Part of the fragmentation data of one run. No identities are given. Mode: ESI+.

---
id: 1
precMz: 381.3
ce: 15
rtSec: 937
ions:
- [86.1, 72]
- [121.1, 67]
- [126.1, 81]
- [136.1, 69]
- [178.1, 133]
- [180.1, 130]
- [206.1, 87]
- [234.1, 222]
- [263.1, 95]
- [291.2, 290]
- [336.2, 295]
- [337.2, 176]
- [337.2, 56]
- [381.3, 1000]

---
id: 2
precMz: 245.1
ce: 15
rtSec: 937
ions:
- [69.0, 227]
- [122.3, 273]
- [151.6, 511]
- [159.1, 193]
- [174.6, 239]
- [175.0, 682]
- [180.9, 239]
- [194.0, 159]
- [195.0, 227]
- [195.0, 216]
- [203.1, 1000]
- [208.0, 193]
- [235.3, 375]

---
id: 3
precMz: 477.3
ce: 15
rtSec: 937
ions:
- [86.1, 103]
- [120.1, 80]
- [154.3, 76]
- [191.1, 123]
- [216.1, 82]
- [276.1, 155]
- [276.2, 82]
- [294.2, 274]
- [312.2, 91]
- [414.2, 80]
- [415.2, 85]
- [432.2, 826]
- [433.2, 126]
- [477.3, 1000]

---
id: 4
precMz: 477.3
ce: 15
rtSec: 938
ions:
- [113.1, 86]
- [150.1, 59]
- [160.7, 92]
- [191.1, 57]
- [196.2, 58]
- [248.2, 58]
- [268.2, 84]
- [276.1, 102]
- [294.2, 272]
- [432.2, 383]
- [433.2, 61]
- [434.2, 115]
- [436.3, 72]
- [477.3, 1000]

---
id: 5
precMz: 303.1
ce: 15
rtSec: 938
ions:
- [52.5, 610]
- [60.2, 580]
- [62.9, 427]
- [80.6, 400]
- [103.2, 440]
- [111.4, 400]
- [117.7, 510]
- [130.7, 400]
- [145.5, 510]
- [152.0, 670]
- [197.3, 1000]
- [212.2, 550]
- [227.4, 390]
- [237.1, 920]

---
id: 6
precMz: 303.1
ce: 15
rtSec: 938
ions:
- [101.2, 596]
- [101.3, 1000]
- [140.3, 456]
- [145.1, 509]
- [157.8, 544]
- [174.3, 930]
- [186.1, 737]
- [190.1, 790]
- [211.6, 421]
- [219.6, 860]
- [234.1, 719]
- [240.6, 509]
- [265.4, 754]
- [281.2, 631]

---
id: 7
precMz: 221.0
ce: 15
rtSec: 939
ions:
- [51.5, 606]
- [73.0, 756]
- [77.2, 636]
- [84.2, 530]
- [94.0, 500]
- [117.4, 591]
- [135.8, 576]
- [141.6, 1000]
- [146.9, 561]
- [188.7, 667]
- [189.4, 621]
- [208.0, 727]
- [210.8, 757]
- [212.3, 606]

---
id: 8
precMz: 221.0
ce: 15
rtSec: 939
ions:
- [81.0, 212]
- [82.1, 311]
- [95.1, 162]
- [145.1, 162]
- [151.0, 240]
- [165.0, 198]
- [169.1, 212]
- [191.0, 339]
- [192.7, 198]
- [207.0, 1000]
- [208.0, 254]
- [210.0, 205]
- [211.1, 240]
- [221.0, 325]

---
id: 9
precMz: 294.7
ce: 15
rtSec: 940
ions:
- [112.1, 455]
- [142.5, 449]
- [145.6, 333]
- [157.9, 401]
- [168.1, 354]
- [191.1, 388]
- [194.1, 354]
- [213.2, 422]
- [249.2, 463]
- [249.2, 830]
- [251.1, 1000]
- [251.6, 374]
- [272.2, 349]
- [273.7, 680]

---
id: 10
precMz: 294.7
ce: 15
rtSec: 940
ions:
- [95.1, 386]
- [110.8, 359]
- [124.1, 767]
- [185.1, 327]
- [191.1, 726]
- [219.6, 516]
- [221.2, 388]
- [249.2, 587]
- [249.6, 314]
- [250.2, 353]
- [251.1, 1000]
- [273.7, 732]
- [274.2, 458]
- [274.2, 314]

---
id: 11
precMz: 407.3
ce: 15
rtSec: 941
ions:
- [87.5, 288]
- [97.8, 416]
- [165.2, 336]
- [196.2, 557]
- [219.0, 293]
- [224.2, 950]
- [225.2, 279]
- [318.3, 529]
- [326.6, 473]
- [360.9, 312]
- [362.2, 1000]
- [381.5, 298]
- [407.2, 374]
- [407.3, 739]

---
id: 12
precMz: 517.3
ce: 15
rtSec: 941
ions:
- [138.2, 94]
- [157.8, 92]
- [163.5, 96]
- [276.1, 114]
- [306.1, 80]
- [315.3, 80]
- [334.2, 80]
- [336.3, 88]
- [388.2, 112]
- [433.2, 178]
- [474.1, 88]
- [490.3, 321]
- [491.3, 86]
- [517.3, 1000]

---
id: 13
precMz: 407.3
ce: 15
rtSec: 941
ions:
- [196.2, 251]
- [224.2, 241]
- [225.2, 439]
- [269.2, 207]
- [313.7, 227]
- [354.2, 285]
- [362.2, 246]
- [362.2, 353]
- [362.2, 419]
- [365.2, 227]
- [366.2, 294]
- [379.7, 400]
- [407.3, 1000]
- [407.3, 560]

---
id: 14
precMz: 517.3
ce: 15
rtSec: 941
ions:
- [86.1, 123]
- [173.1, 74]
- [250.1, 77]
- [308.2, 143]
- [321.1, 92]
- [360.2, 83]
- [372.1, 215]
- [433.2, 118]
- [472.2, 81]
- [474.3, 102]
- [490.3, 227]
- [490.3, 104]
- [491.3, 102]
- [517.3, 1000]

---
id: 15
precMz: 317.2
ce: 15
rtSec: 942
ions:
- [119.1, 387]
- [136.6, 184]
- [140.2, 287]
- [146.1, 188]
- [203.1, 636]
- [204.8, 215]
- [212.1, 414]
- [272.1, 1000]
- [272.6, 487]
- [294.7, 847]
- [295.7, 195]
- [302.2, 291]
- [315.1, 188]
- [317.2, 475]

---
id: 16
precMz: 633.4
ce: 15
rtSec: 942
ions:
- [64.1, 25]
- [245.1, 15]
- [307.2, 14]
- [330.2, 33]
- [358.2, 16]
- [483.6, 44]
- [486.2, 82]
- [487.2, 51]
- [543.3, 21]
- [570.3, 34]
- [588.3, 75]
- [589.3, 61]
- [615.4, 15]
- [633.4, 1000]

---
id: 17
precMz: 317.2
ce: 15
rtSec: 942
ions:
- [74.0, 154]
- [79.0, 205]
- [86.1, 238]
- [113.4, 191]
- [212.1, 255]
- [214.1, 161]
- [215.1, 188]
- [225.7, 178]
- [270.2, 151]
- [272.1, 1000]
- [272.6, 591]
- [277.0, 258]
- [294.7, 244]
- [317.2, 198]

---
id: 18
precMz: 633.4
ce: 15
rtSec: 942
ions:
- [206.1, 19]
- [320.2, 17]
- [348.2, 37]
- [444.2, 31]
- [486.2, 113]
- [487.2, 25]
- [531.3, 28]
- [543.3, 24]
- [570.3, 21]
- [588.3, 26]
- [588.3, 28]
- [589.3, 18]
- [590.3, 17]
- [633.4, 1000]

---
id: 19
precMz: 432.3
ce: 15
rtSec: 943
ions:
- [80.0, 37]
- [109.0, 120]
- [118.4, 19]
- [125.1, 87]
- [128.5, 20]
- [137.1, 311]
- [164.1, 19]
- [182.1, 128]
- [221.2, 80]
- [249.2, 92]
- [250.2, 22]
- [387.2, 128]
- [388.2, 61]
- [432.3, 1000]

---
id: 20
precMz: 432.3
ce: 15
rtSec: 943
ions:
- [80.0, 73]
- [109.0, 175]
- [125.1, 117]
- [137.1, 444]
- [138.1, 38]
- [182.1, 92]
- [221.2, 39]
- [249.2, 96]
- [312.2, 31]
- [387.2, 99]
- [388.2, 61]
- [388.2, 30]
- [389.2, 34]
- [432.3, 1000]

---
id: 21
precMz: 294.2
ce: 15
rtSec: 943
ions:
- [59.1, 504]
- [65.3, 506]
- [79.1, 488]
- [85.0, 513]
- [119.0, 635]
- [125.1, 570]
- [145.1, 469]
- [167.1, 552]
- [191.1, 607]
- [193.1, 699]
- [249.2, 854]
- [251.1, 699]
- [259.3, 497]
- [294.2, 1000]

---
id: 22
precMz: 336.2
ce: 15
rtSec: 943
ions:
- [93.1, 819]
- [94.4, 396]
- [132.1, 281]
- [177.8, 409]
- [180.1, 531]
- [183.6, 301]
- [184.5, 262]
- [206.1, 401]
- [207.1, 352]
- [235.4, 281]
- [280.1, 480]
- [291.2, 1000]
- [294.2, 908]
- [336.2, 460]

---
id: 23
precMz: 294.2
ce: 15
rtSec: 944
ions:
- [93.1, 265]
- [112.1, 190]
- [121.1, 191]
- [124.1, 174]
- [163.1, 170]
- [176.6, 187]
- [191.6, 200]
- [202.1, 174]
- [203.1, 452]
- [228.6, 183]
- [249.2, 1000]
- [251.1, 213]
- [272.2, 183]
- [273.7, 652]

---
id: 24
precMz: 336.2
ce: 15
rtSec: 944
ions:
- [84.0, 388]
- [105.1, 419]
- [126.1, 551]
- [178.1, 610]
- [180.1, 646]
- [190.1, 365]
- [246.7, 551]
- [263.2, 450]
- [291.2, 884]
- [292.2, 628]
- [294.2, 876]
- [295.2, 318]
- [315.7, 310]
- [336.2, 1000]

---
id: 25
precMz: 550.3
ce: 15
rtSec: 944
ions:
- [97.1, 23]
- [109.1, 46]
- [165.1, 84]
- [197.1, 32]
- [276.1, 39]
- [294.2, 36]
- [303.1, 28]
- [367.2, 36]
- [505.2, 31]
- [505.3, 35]
- [506.2, 27]
- [506.3, 23]
- [507.2, 37]
- [550.3, 1000]

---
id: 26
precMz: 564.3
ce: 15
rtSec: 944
ions:
- [109.1, 61]
- [123.0, 41]
- [127.1, 32]
- [137.1, 75]
- [138.1, 32]
- [165.1, 133]
- [179.1, 40]
- [183.1, 37]
- [250.1, 44]
- [359.2, 41]
- [494.7, 35]
- [519.3, 147]
- [564.3, 1000]
- [564.4, 43]

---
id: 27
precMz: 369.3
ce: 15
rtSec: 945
ions:
- [84.1, 59]
- [86.1, 62]
- [96.1, 97]
- [112.1, 140]
- [137.1, 108]
- [151.1, 58]
- [168.1, 135]
- [168.1, 76]
- [222.1, 125]
- [267.2, 90]
- [279.2, 230]
- [324.2, 292]
- [325.2, 160]
- [369.3, 1000]

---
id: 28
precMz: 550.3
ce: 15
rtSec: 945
ions:
- [86.1, 29]
- [109.1, 42]
- [123.0, 33]
- [135.1, 27]
- [138.1, 43]
- [165.1, 73]
- [276.1, 31]
- [303.1, 29]
- [345.1, 55]
- [367.2, 28]
- [505.3, 117]
- [506.2, 59]
- [507.2, 35]
- [550.3, 1000]

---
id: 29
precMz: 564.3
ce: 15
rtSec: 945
ions:
- [109.1, 50]
- [165.1, 136]
- [166.1, 63]
- [169.1, 49]
- [225.2, 59]
- [239.1, 36]
- [276.1, 46]
- [504.8, 78]
- [512.6, 57]
- [519.3, 80]
- [519.3, 56]
- [520.3, 64]
- [521.3, 60]
- [564.3, 1000]

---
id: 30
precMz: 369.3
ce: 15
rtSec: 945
ions:
- [84.0, 123]
- [112.1, 87]
- [143.1, 102]
- [168.1, 88]
- [168.1, 144]
- [213.2, 96]
- [222.1, 109]
- [234.1, 87]
- [251.1, 168]
- [279.2, 353]
- [299.6, 100]
- [324.2, 495]
- [369.3, 129]
- [369.3, 1000]

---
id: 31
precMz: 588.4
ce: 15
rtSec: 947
ions:
- [112.1, 47]
- [129.1, 59]
- [166.1, 42]
- [294.9, 64]
- [335.2, 57]
- [402.2, 56]
- [402.2, 41]
- [436.8, 40]
- [441.2, 54]
- [442.2, 50]
- [498.3, 55]
- [543.3, 53]
- [546.3, 110]
- [588.4, 1000]

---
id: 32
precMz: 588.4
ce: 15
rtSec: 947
ions:
- [84.0, 43]
- [402.2, 50]
- [408.3, 61]
- [413.2, 46]
- [432.3, 79]
- [441.2, 105]
- [441.2, 150]
- [442.2, 61]
- [486.3, 67]
- [488.3, 58]
- [543.3, 86]
- [543.3, 81]
- [544.3, 84]
- [588.4, 1000]

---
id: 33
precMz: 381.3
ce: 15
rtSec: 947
ions:
- [121.1, 37]
- [126.1, 59]
- [150.1, 39]
- [157.1, 35]
- [178.1, 65]
- [178.1, 51]
- [180.1, 87]
- [206.1, 112]
- [234.1, 149]
- [279.2, 41]
- [291.2, 251]
- [336.2, 194]
- [337.2, 44]
- [381.3, 1000]

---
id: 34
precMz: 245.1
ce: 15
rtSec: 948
ions:
- [64.1, 469]
- [80.8, 400]
- [128.1, 457]
- [132.1, 657]
- [163.0, 657]
- [163.1, 800]
- [166.5, 543]
- [169.1, 571]
- [175.1, 1000]
- [225.0, 571]
- [241.1, 657]
- [245.1, 486]

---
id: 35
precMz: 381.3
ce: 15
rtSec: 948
ions:
- [126.1, 69]
- [149.1, 32]
- [178.1, 49]
- [180.1, 90]
- [206.1, 69]
- [234.1, 61]
- [234.1, 107]
- [236.1, 60]
- [279.2, 90]
- [291.2, 166]
- [292.2, 54]
- [336.2, 276]
- [337.2, 45]
- [381.3, 1000]

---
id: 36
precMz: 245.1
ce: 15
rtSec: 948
ions:
- [71.9, 526]
- [87.1, 379]
- [117.5, 429]
- [145.1, 833]
- [186.0, 354]
- [188.1, 581]
- [195.0, 480]
- [212.5, 379]
- [215.5, 631]
- [217.6, 379]
- [225.6, 884]
- [245.1, 226]
- [245.1, 1000]

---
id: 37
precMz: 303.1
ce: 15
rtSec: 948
ions:
- [55.0, 1000]
- [59.8, 548]
- [76.1, 548]
- [111.9, 607]
- [151.2, 536]
- [165.3, 583]
- [178.8, 643]
- [188.6, 786]
- [227.5, 623]
- [232.5, 536]
- [239.4, 536]
- [257.1, 631]
- [261.2, 718]
- [303.1, 632]

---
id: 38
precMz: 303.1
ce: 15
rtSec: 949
ions:
- [79.0, 426]
- [101.4, 333]
- [107.1, 352]
- [107.3, 1000]
- [113.6, 518]
- [132.0, 500]
- [141.1, 518]
- [153.7, 500]
- [173.4, 611]
- [187.1, 463]
- [218.1, 481]
- [234.1, 426]
- [257.1, 444]
- [271.0, 814]

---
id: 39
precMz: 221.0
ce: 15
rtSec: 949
ions:
- [59.1, 374]
- [93.0, 444]
- [116.3, 410]
- [126.4, 470]
- [137.4, 506]
- [150.0, 398]
- [150.8, 506]
- [151.0, 735]
- [172.8, 506]
- [177.4, 374]
- [191.0, 699]
- [195.6, 783]
- [207.0, 1000]
- [221.0, 879]

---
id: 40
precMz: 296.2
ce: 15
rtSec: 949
ions:
- [107.0, 714]
- [109.1, 381]
- [125.1, 500]
- [138.1, 356]
- [157.2, 607]
- [169.6, 333]
- [182.1, 754]
- [203.1, 356]
- [209.0, 441]
- [221.1, 750]
- [242.6, 548]
- [268.2, 405]
- [273.7, 1000]
- [296.2, 357]

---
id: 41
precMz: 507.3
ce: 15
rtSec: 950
ions:
- [103.1, 317]
- [109.3, 103]
- [127.1, 117]
- [136.1, 100]
- [206.1, 83]
- [222.2, 282]
- [254.8, 94]
- [282.2, 100]
- [360.2, 83]
- [416.2, 103]
- [507.3, 1000]
- [507.3, 318]
- [507.3, 348]
- [507.4, 197]

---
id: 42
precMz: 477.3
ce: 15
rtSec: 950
ions:
- [139.0, 116]
- [184.1, 133]
- [191.1, 66]
- [191.1, 70]
- [256.3, 66]
- [276.1, 66]
- [276.2, 86]
- [294.2, 186]
- [295.2, 96]
- [414.2, 125]
- [432.2, 81]
- [432.2, 189]
- [433.2, 81]
- [477.3, 1000]

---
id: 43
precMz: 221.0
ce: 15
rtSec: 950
ions:
- [99.0, 410]
- [99.7, 359]
- [106.1, 539]
- [119.0, 359]
- [176.1, 718]
- [189.1, 461]
- [191.0, 461]
- [207.0, 487]
- [208.0, 357]
- [208.0, 485]
- [209.0, 1000]

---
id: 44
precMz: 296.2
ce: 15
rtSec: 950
ions:
- [86.1, 169]
- [147.1, 312]
- [159.1, 182]
- [182.1, 273]
- [193.0, 617]
- [196.9, 266]
- [220.0, 292]
- [251.1, 1000]
- [251.2, 234]
- [251.2, 175]
- [251.6, 344]
- [252.1, 520]
- [254.1, 234]
- [267.3, 182]

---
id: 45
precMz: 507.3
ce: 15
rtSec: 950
ions:
- [86.1, 163]
- [107.1, 179]
- [137.1, 152]
- [165.1, 159]
- [168.1, 167]
- [169.1, 156]
- [194.1, 175]
- [222.1, 225]
- [367.3, 187]
- [462.2, 525]
- [464.2, 222]
- [507.3, 1000]
- [507.3, 533]
- [507.4, 147]

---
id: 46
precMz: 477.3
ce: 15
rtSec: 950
ions:
- [109.1, 92]
- [124.1, 65]
- [135.1, 66]
- [168.1, 150]
- [248.2, 123]
- [276.1, 73]
- [288.2, 65]
- [294.2, 335]
- [341.2, 109]
- [361.6, 68]
- [432.2, 464]
- [433.2, 198]
- [434.2, 106]
- [477.3, 1000]

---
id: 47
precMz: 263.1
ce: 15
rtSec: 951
ions:
- [52.1, 505]
- [57.5, 495]
- [84.7, 402]
- [85.1, 649]
- [105.3, 412]
- [113.3, 474]
- [139.1, 412]
- [153.0, 495]
- [179.4, 1000]
- [221.0, 979]
- [222.0, 443]
- [237.1, 484]
- [245.1, 886]
- [246.3, 474]

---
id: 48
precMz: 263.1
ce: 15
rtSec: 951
ions:
- [69.0, 218]
- [89.1, 392]
- [123.3, 218]
- [162.4, 272]
- [196.1, 327]
- [197.0, 229]
- [197.3, 207]
- [207.0, 458]
- [219.2, 283]
- [224.0, 240]
- [245.1, 1000]
- [246.1, 436]
- [251.5, 305]
- [253.7, 349]

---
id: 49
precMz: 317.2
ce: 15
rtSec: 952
ions:
- [72.3, 690]
- [78.9, 610]
- [103.6, 550]
- [138.5, 610]
- [175.1, 540]
- [228.1, 660]
- [230.3, 1000]
- [242.1, 550]
- [248.2, 569]
- [272.1, 560]
- [285.2, 570]
- [287.7, 670]
- [294.7, 550]
- [317.2, 550]

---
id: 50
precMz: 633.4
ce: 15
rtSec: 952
ions:
- [86.1, 20]
- [302.2, 36]
- [348.2, 42]
- [444.2, 29]
- [486.2, 99]
- [486.3, 17]
- [487.2, 31]
- [528.7, 20]
- [543.3, 24]
- [588.3, 74]
- [588.3, 18]
- [589.3, 19]
- [590.3, 22]
- [633.4, 1000]

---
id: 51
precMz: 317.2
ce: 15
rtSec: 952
ions:
- [112.1, 327]
- [136.1, 309]
- [159.0, 468]
- [164.1, 608]
- [189.1, 543]
- [201.1, 318]
- [203.1, 384]
- [225.7, 1000]
- [236.1, 365]
- [277.0, 730]
- [283.0, 505]
- [294.7, 346]
- [306.2, 430]
- [317.2, 365]

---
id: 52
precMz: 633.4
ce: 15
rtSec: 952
ions:
- [112.1, 18]
- [302.2, 37]
- [348.2, 32]
- [432.2, 20]
- [444.2, 43]
- [458.2, 20]
- [486.2, 25]
- [486.2, 101]
- [487.2, 18]
- [531.3, 27]
- [543.3, 24]
- [570.3, 20]
- [588.3, 107]
- [633.4, 1000]

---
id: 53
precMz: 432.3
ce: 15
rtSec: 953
ions:
- [80.0, 62]
- [109.0, 233]
- [125.1, 97]
- [137.1, 490]
- [138.1, 41]
- [165.1, 44]
- [182.1, 211]
- [221.2, 80]
- [249.2, 123]
- [267.2, 35]
- [294.2, 40]
- [387.2, 115]
- [388.2, 99]
- [432.3, 1000]

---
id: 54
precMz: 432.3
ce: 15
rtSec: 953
ions:
- [80.0, 61]
- [86.1, 24]
- [109.0, 135]
- [125.1, 43]
- [137.1, 305]
- [138.1, 41]
- [182.1, 119]
- [221.2, 81]
- [249.2, 90]
- [294.2, 36]
- [387.2, 41]
- [387.2, 95]
- [388.2, 53]
- [432.3, 1000]

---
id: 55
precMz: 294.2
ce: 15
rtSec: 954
ions:
- [70.3, 438]
- [105.0, 369]
- [123.1, 584]
- [124.1, 438]
- [125.1, 1000]
- [152.6, 421]
- [193.1, 472]
- [249.2, 991]
- [250.1, 938]
- [251.1, 378]
- [265.2, 369]
- [267.3, 635]
- [294.2, 988]
- [294.2, 458]

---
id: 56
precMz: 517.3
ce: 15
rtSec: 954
ions:
- [79.1, 113]
- [86.1, 67]
- [178.1, 85]
- [298.7, 86]
- [306.2, 96]
- [334.2, 111]
- [347.6, 77]
- [376.7, 64]
- [412.6, 62]
- [474.3, 86]
- [490.3, 194]
- [491.3, 73]
- [517.3, 1000]
- [517.3, 71]

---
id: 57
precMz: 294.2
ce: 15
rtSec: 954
ions:
- [84.0, 256]
- [125.1, 342]
- [137.1, 306]
- [138.6, 225]
- [166.1, 189]
- [170.2, 283]
- [186.6, 323]
- [189.6, 220]
- [191.1, 315]
- [237.0, 252]
- [249.2, 656]
- [277.0, 184]
- [277.0, 220]
- [294.2, 1000]

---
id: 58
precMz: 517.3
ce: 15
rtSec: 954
ions:
- [79.4, 59]
- [128.0, 59]
- [180.1, 106]
- [295.2, 76]
- [300.2, 200]
- [321.1, 59]
- [321.2, 102]
- [398.6, 64]
- [433.2, 104]
- [470.6, 66]
- [472.7, 84]
- [490.3, 84]
- [515.2, 73]
- [517.3, 1000]

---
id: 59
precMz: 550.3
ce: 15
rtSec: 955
ions:
- [69.3, 19]
- [109.1, 42]
- [113.0, 30]
- [137.1, 32]
- [138.1, 23]
- [165.1, 88]
- [197.1, 33]
- [241.4, 31]
- [303.1, 37]
- [345.1, 22]
- [485.5, 22]
- [505.3, 76]
- [505.3, 36]
- [550.3, 1000]

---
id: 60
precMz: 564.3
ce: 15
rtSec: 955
ions:
- [86.6, 36]
- [103.1, 57]
- [109.1, 80]
- [137.1, 28]
- [165.1, 84]
- [276.1, 33]
- [276.1, 61]
- [313.1, 33]
- [314.2, 28]
- [368.2, 43]
- [519.3, 40]
- [519.3, 29]
- [521.3, 40]
- [564.3, 1000]

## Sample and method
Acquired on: Waters SYNAPT G2-S
